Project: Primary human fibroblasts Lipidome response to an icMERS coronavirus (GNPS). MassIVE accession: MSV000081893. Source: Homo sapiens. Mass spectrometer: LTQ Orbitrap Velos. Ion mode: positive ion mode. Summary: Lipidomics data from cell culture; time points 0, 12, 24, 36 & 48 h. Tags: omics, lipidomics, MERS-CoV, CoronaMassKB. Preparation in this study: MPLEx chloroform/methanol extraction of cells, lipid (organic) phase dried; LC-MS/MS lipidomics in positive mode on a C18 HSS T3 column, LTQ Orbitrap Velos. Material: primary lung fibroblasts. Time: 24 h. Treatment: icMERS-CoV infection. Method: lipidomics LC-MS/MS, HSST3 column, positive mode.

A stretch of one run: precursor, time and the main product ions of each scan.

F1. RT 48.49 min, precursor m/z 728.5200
668.5647 100
184.0147 94
669.5537 42
544.5293 11
667.5370 6
545.5289 5
711.7209 4
710.6433 2
670.4515 2
543.4850 2
709.6635 1

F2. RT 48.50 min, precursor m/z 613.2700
327.3365 100
596.3304 77
239.2416 33
595.6980 24
358.0844 19
340.0653 16
357.1018 15
356.1113 15
594.8015 9
269.2384 7
355.1879 7
580.2448 4
381.4088 3
341.3416 2
557.5714 2
343.3185 2
221.2099 2
555.5490 2
287.2087 2
553.4147 2
597.3049 1
556.5121 1
593.8027 1
539.5760 1
489.5402 1
253.1928 1
185.2405 1

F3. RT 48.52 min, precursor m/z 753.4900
570.4574 100
146.9817 90
694.4496 69
548.4748 36
569.4542 21
184.0733 17
693.4448 10
547.4727 6
147.9850 4
440.2260 2
185.0767 2
439.2227 2
499.2913 1
237.2218 1

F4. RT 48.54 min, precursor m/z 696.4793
528.2590 100
584.3211 79
363.1711 41
364.1766 40
527.2559 34
536.3010 26
592.3628 26
221.1539 24
583.3197 21
640.3811 20
420.2365 20
480.2380 18
648.4245 18
537.3102 18
419.2339 17
311.2946 16
481.2463 14
184.0729 11
307.1098 10
496.2668 10
227.2014 10
510.2458 9
309.2777 9
403.2026 9
512.4974 8
513.3542 8
636.4946 8
513.5050 8
404.2057 8
119.0862 8
222.1584 7
460.2711 7
440.2154 7
459.2701 7
472.1992 5
106.8994 5

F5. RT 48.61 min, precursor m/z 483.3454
465.4303 100
466.4033 67
423.3856 65
464.5182 41
267.2513 39
329.2326 26
343.3259 21
447.4821 14
475.2785 11
439.4566 10
268.1973 10
295.2642 8
211.2128 7
448.4951 7
227.1295 6
231.1915 6

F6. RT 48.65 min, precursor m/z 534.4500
516.5587 100
517.4455 24
479.3504 24
487.5690 18
502.5825 17
347.2811 16
474.4866 15
499.3477 13
348.3933 10
476.5495 10
447.4623 9
498.5944 8
525.6113 7
461.4684 6
475.5714 5
385.4162 5
450.5164 4
478.5180 4
477.4541 4
308.3591 4
515.6241 4
507.2639 4
458.4862 4
164.9633 3
407.2947 3
346.3707 3
503.8889 3
123.0405 3
281.3134 3
165.8601 3
422.4716 3
526.6152 3
294.3144 3
462.4398 2
296.3512 2
293.2940 2

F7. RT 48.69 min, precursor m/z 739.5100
184.0733 100
185.0771 12
608.6712 7
556.4423 6
146.9819 6
624.3898 4
155.0101 3
680.4419 3
568.3275 3
162.9557 3
211.0367 2
512.2650 2
124.9996 2
534.4576 2
598.4880 2
95.0854 2
109.1007 1
679.6000 1
104.1070 1
281.2492 1

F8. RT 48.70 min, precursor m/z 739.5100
680.5439 100
679.5449 45
184.0176 23
721.7426 17
598.7094 16
608.6802 12
556.6008 7
624.3010 5
696.3518 5
598.0895 5
722.5450 4
651.5256 4
475.4899 4
555.6725 4
681.5912 3
721.1343 3
665.6344 3
641.5333 3
621.6265 3
663.7563 2
727.5305 2
652.6438 2
375.3024 2
455.3676 2
707.6969 2
401.2642 2
615.5363 2
639.6097 2
603.8706 2
705.6893 2
533.5051 2
185.0506 2
511.5018 2
683.4570 2
525.5770 2
327.1326 2

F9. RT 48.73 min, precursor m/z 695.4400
583.3182 100
363.1719 99
527.2554 67
419.2345 66
221.1535 60
639.3804 49
184.0733 34
591.3597 22
647.4221 18
475.2971 16
227.2003 15
255.2319 14
695.4449 14
535.2968 14
256.2356 14
228.2039 13
185.0769 12
555.3235 12
193.1587 11
186.0779 9
509.2435 9
146.9819 8
495.2650 8
536.3049 8
307.1089 8
459.2651 7
611.3882 7
257.2384 7
137.0962 6
479.2342 6
474.2895 5
499.2594 5
418.2246 5
229.2062 4
551.3312 4
471.1949 4

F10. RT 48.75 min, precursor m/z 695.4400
639.4632 100
647.5423 50
475.3633 14
583.4192 14
419.3109 12
677.5710 5
640.0777 5
363.2389 4
661.5051 3
621.5236 3
565.4193 3
570.5755 2
611.5217 2
591.5504 2
648.4887 2
571.6243 1
184.0674 1
593.3943 1
509.3271 1
676.8984 1

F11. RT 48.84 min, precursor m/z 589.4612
571.5504 100
531.5470 50
529.4762 21
339.3719 18
570.6096 16
572.5043 14
515.5208 13
533.4564 10
265.2973 10
501.3561 7
477.4789 6
553.5030 6
557.6223 6
530.6094 5
353.3792 5
419.4748 5
447.4048 5
489.5413 5
279.3233 4
527.5373 4
459.3551 4
338.7236 4
457.4637 4
473.0613 4
517.4648 4
560.7173 3
343.2604 3
253.0221 3
327.2696 3
543.5389 3
337.4014 3
321.3596 3
495.6008 3
546.4918 3
535.6096 3
431.3685 3

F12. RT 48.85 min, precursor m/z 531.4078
345.2135 100
513.4677 58
273.1678 41
291.1705 32
111.0788 5
475.3374 4
185.1631 4
167.1172 3
512.5141 3
346.1433 2
125.0936 2
123.0177 2
255.2049 2
363.3244 1
514.3475 1
471.2650 1

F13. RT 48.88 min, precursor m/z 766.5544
625.6296 100
707.5826 66
749.6617 53
184.0384 49
679.5331 27
748.7673 25
372.4027 14
708.6597 13
706.8766 9
373.4080 8
375.4161 7
267.2544 6
583.5690 6
623.6365 5
426.4720 4
354.4057 4
543.6222 4
730.9009 4
690.6945 4
692.8903 3
747.8263 3
403.3076 3
337.3975 3
483.3605 3
666.6400 3
668.7075 3
624.6167 3
459.4429 2
705.9204 2
485.4532 2
637.6538 2
710.6162 2
731.6061 2
461.6768 2
642.8071 2
722.7581 2

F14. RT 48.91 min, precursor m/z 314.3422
296.3182 100
297.2410 5
295.3551 4

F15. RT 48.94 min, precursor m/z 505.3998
487.5071 100
497.0843 17
488.5052 11
445.4996 11
459.4977 8
447.4972 8
283.2188 7
463.5415 6
449.4302 5
489.1706 5
429.3715 4
393.4232 4
193.0082 4
407.2435 3
123.0958 3
357.4265 3
195.1582 3
323.3172 3
387.2049 3
473.4516 3
435.6531 3
311.3269 2
403.4171 2
434.1798 2
391.6541 2
223.1100 2
221.2581 2
335.3522 2
451.3744 2
258.0901 2
305.3767 2
417.2794 2
456.0173 2
431.4224 2
375.3114 2
239.1298 2

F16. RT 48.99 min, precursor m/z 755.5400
184.0167 100
696.5337 15
184.9986 14
695.5319 11
572.6160 2
737.6907 2
697.6327 2
694.5972 1
571.4915 1
648.5458 1
631.6230 1

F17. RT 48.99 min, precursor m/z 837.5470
569.4545 100
146.9819 79
693.4467 62
752.5202 40
184.0735 39
547.4725 33
654.6134 14
227.2007 9
207.9989 7
228.2046 6
778.6046 5
654.3677 4
439.2250 4
185.0773 3
95.0849 3
123.1172 2
106.9066 2
661.8040 2
468.7071 2
297.2645 2
330.8185 2
394.9883 2
718.3178 2
461.1995 2
93.9675 2

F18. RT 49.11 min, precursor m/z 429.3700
201.1350 100
341.0794 56
318.9623 35
411.4901 19
173.0621 12
219.1656 9
208.9742 6
165.1430 5
341.9705 4
412.4509 4
202.0337 3
319.9439 2
187.1361 2
163.1637 2
261.3120 2
243.2693 2
371.3516 2
383.3510 2
175.2272 2
203.2186 2
359.1729 2
331.3349 2
149.1183 1
373.2335 1
177.2267 1
317.3157 1
352.3695 1
392.7569 1
205.2486 1
233.2649 1
125.1475 1
145.0920 1
189.1832 1

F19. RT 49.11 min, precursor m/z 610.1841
285.0096 100
355.0698 87
299.0616 49
221.0841 48
149.0448 44
239.0948 31
281.0511 26
400.9849 22
418.9955 19
344.9762 16
167.0555 13
266.9987 11
225.0429 7
415.0362 7
268.9787 4
326.9654 3
296.3315 3
359.0287 3
353.3979 3
297.3344 3
339.0378 3
591.6613 3
352.3929 2
147.0653 2
373.0837 2
341.0181 1
223.0633 1
91.0572 1
283.0293 1

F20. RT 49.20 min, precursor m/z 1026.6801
1008.8463 100
1009.7744 34
876.6239 12
898.8458 9
990.7323 8
896.1484 8
702.6796 8
539.6866 8
521.6619 8
864.6853 7
846.8385 7
782.6868 6
770.0259 6
941.8392 6
956.4614 6
227.2150 6
896.8479 5
491.5165 5
302.9144 5
1010.6360 5
778.7708 5
284.2341 5
983.1304 5
966.8721 5
455.4299 5
845.7714 5
690.4362 4
764.5385 4
520.6794 4
884.8784 4
839.8113 4
466.4265 4
541.6887 4
953.0370 4
498.7494 4
925.2773 4

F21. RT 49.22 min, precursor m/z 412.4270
394.4357 100
395.3268 32
301.2004 26
338.3338 21
300.3445 19
384.4584 11
370.3468 7
377.4017 6
282.3338 6
381.4321 6
366.4446 5
376.4395 4
393.4500 4
354.2766 3
396.1312 3
113.0544 2
353.2170 2
225.1602 2
216.2133 2
249.1688 2
163.1465 2
325.3252 2
313.2948 2
331.2177 2
211.1201 2
326.4014 2
311.2524 2
166.1555 1
171.0049 1
317.2669 1
359.2965 1
253.0907 1
350.2316 1
203.1526 1
257.2194 1
155.0750 1

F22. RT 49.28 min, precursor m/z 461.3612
289.1236 100
303.1264 95
141.0913 58
155.1268 48
307.1962 25
99.1092 19
321.2199 18
149.0860 10
443.5018 8
113.0426 6
287.7514 2
83.0785 2
444.4594 2
167.0025 2
304.1342 1
301.1372 1
319.8194 1
442.6760 1
433.3561 1

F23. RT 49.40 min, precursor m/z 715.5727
184.0438 100
656.5568 20
697.6509 18
655.5452 18
669.5509 3
531.6104 3
532.6643 3
614.6755 3
574.5764 2
698.6814 2
657.6346 2

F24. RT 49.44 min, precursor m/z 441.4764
423.3699 100
231.2228 51
273.1979 44
424.4085 38
357.4436 19
381.4124 19
283.2525 19
315.2308 12
269.3376 11
301.3006 10
395.4446 9
327.3459 9
287.2633 8
385.3049 7
203.2291 7
399.3940 6
245.1813 6
383.3526 6
325.3664 5
253.0735 5
397.2565 5
128.9733 5
432.8178 5
405.4034 4
366.6909 4
311.2396 4
191.1627 4
425.3229 4
259.3263 4
413.3715 3
309.1771 3
295.2112 3
189.1545 3
341.3229 3
382.1775 3
281.1076 3

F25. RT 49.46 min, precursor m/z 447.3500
431.1260 100
289.1058 49
141.0434 25
307.2361 14
429.4544 6
85.0667 5
99.0450 5
148.9733 4
343.1228 4
430.2903 3
432.0727 2

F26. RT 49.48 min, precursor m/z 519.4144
501.5255 100
463.4661 15
502.4685 14
461.4622 12
503.2634 7
432.4474 7
445.4321 7
435.4431 7
473.5633 7
459.4001 6
431.4318 6
483.5114 6
253.2093 4
191.1995 4
193.2031 4
469.2108 4
443.4263 4
207.2028 4
405.3324 3
139.1029 3
460.3116 3
488.8545 3
474.3846 3
485.5019 3
151.1762 3
359.3499 3
336.3526 3
389.4427 3
281.1223 3
393.4467 3
123.0503 3
457.4434 3
223.0974 3
249.2751 2
465.1973 2
419.4097 2

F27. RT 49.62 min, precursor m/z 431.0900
361.0263 100
343.0157 44
431.0871 25
149.0450 21
359.0290 18
360.0295 17
341.0181 9
342.0188 8
151.0416 7
98.9844 7
167.0556 7
208.9532 3
150.0437 3
225.0433 3
326.9839 3
169.0522 2
201.1274 2
227.0394 2
344.9954 2
202.1307 2
168.0547 1

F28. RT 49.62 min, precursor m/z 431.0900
343.0523 100
342.0671 16
341.0503 16
360.9886 4
320.9332 3
318.9308 1

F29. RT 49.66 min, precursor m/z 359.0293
121.1006 100
251.0466 87
163.1477 70
109.1007 69
106.8952 60
234.1220 57
330.4026 55
302.8738 55
185.8725 53
177.1618 52
133.8552 52
186.0028 49

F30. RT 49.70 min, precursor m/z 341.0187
325.9873 100
341.0182 80
324.9870 74
91.0577 10
92.0565 2
258.0713 1
171.2000 1
95.0858 1
250.0766 1
259.8195 1
280.3488 1
206.0703 1
122.9097 1
246.0109 1
269.3343 1

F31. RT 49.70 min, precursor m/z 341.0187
326.0617 100
326.9916 56
325.0280 37
282.3470 7
323.2073 5
283.3443 4
163.1402 4
83.1190 4
210.1053 4
307.3170 4
306.3491 4
125.0588 3

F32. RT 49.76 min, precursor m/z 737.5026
554.4911 100
184.0732 57
678.4834 35
605.3751 24
639.4415 15
146.9813 15
661.4358 14
342.0023 7
493.2296 6
601.9535 6
103.8577 5
608.3018 5
486.9882 5
330.9084 5
493.8196 5
397.4206 5
319.3030 5

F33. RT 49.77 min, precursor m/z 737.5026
678.6007 100
679.5190 68
552.5291 36
719.6282 11
677.7052 9
184.0891 9
554.4821 8
639.6523 7
596.6224 7
720.4027 6
718.6526 5
647.5052 4
681.6461 3
702.5660 3
650.5360 3
595.8769 3
567.5122 2
227.1845 2
618.5613 2
559.5077 2
563.4017 2
693.6021 2
533.6034 2
691.5170 2
185.0269 2
703.5631 2
623.5474 1
649.8218 1
255.2860 1
619.5981 1
705.7810 1
551.0187 1
700.5862 1
661.7711 1
269.2599 1
625.7311 1

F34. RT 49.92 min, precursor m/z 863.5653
595.4694 100
719.4618 76
146.9818 69
778.5352 37
233.0688 31
184.0739 28
573.4854 26
309.2789 13
577.5266 11
208.0002 8
656.4478 7
678.5574 7
715.0805 6
203.2177 6
236.0925 6
656.5099 6
260.9156 6
508.1165 6
590.2906 6
367.2329 6
590.2318 6
458.7841 5
573.7502 5
455.9450 5
329.9515 5
828.1205 5
100.1010 5
155.1913 5
233.2848 5
92.0472 5

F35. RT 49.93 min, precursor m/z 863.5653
778.7156 100
831.6808 19
678.6448 13
845.7278 13
803.7269 8
603.6169 6
804.5825 5
805.8391 5
577.6899 4
846.8035 4
732.6230 4
651.5219 4
581.4694 3
680.6063 3
845.0762 3
608.6096 3
800.5833 2
679.6532 2
787.7102 2
847.7792 2
693.6764 2
779.6509 2
287.0109 2
752.7814 2
677.6847 2
776.7107 2
600.6115 2
478.3111 2
832.6212 2
605.5623 2
769.8208 1
827.7137 1
713.6901 1
819.7583 1
523.4016 1
817.0326 1

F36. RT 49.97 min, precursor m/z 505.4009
487.5365 100
337.3610 15
445.4865 14
449.4271 12
488.5498 11
417.3365 9
496.9616 8
433.4968 7
447.3433 6
431.5017 6
497.5885 5
486.8842 5
137.1801 4
489.2111 4
411.4115 4
345.2765 4
407.3956 3
283.1419 3
211.2291 3
282.1843 3
375.3401 3
291.3600 3
403.4808 2
311.3186 2
238.2912 2
338.2334 2
459.4794 2
369.3804 2
195.1546 2
365.3924 2
241.1411 2
317.2906 2
165.1281 2
389.4433 2
281.1508 2
391.4442 2

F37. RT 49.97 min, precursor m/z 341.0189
341.0183 100
324.9872 37
91.0577 1
310.9694 1
326.9670 1

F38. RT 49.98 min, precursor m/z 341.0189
324.9975 100
323.3001 30
326.1453 12
281.3456 6
181.1991 5
122.8319 5
299.2482 5
229.1419 4
285.3231 4
183.0936 3
209.2196 3
165.1218 3
265.2435 3
137.0444 3
257.2616 3
282.9668 3
295.1916 2
239.9328 2
169.1539 2

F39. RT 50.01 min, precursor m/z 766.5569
679.5209 100
625.6013 95
749.7340 35
748.6125 34
375.2869 17
184.1106 12
707.6294 12
503.5909 8
392.3521 7
514.5109 6
498.3455 6
581.6663 6
708.6713 6
706.7592 5
580.7109 5
626.4788 5
579.6566 5
680.2123 4
372.3743 3
705.6086 3
307.3813 3
647.5253 3
623.6411 3
607.6658 3
373.4445 3
578.7006 2
264.1793 2
668.6052 2
403.4220 2
311.3745 2
720.7036 2
497.4179 2
691.7457 2
703.9984 2
357.3264 2
441.3959 2

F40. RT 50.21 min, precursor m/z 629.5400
342.3481 100
343.3341 63
341.3670 48
270.2432 6
611.5725 5
269.2280 4
344.2577 3
203.1320 2
204.1421 2
271.2501 2
396.3531 2
345.2609 2
397.3438 1
465.4787 1
612.5796 1
569.4705 1
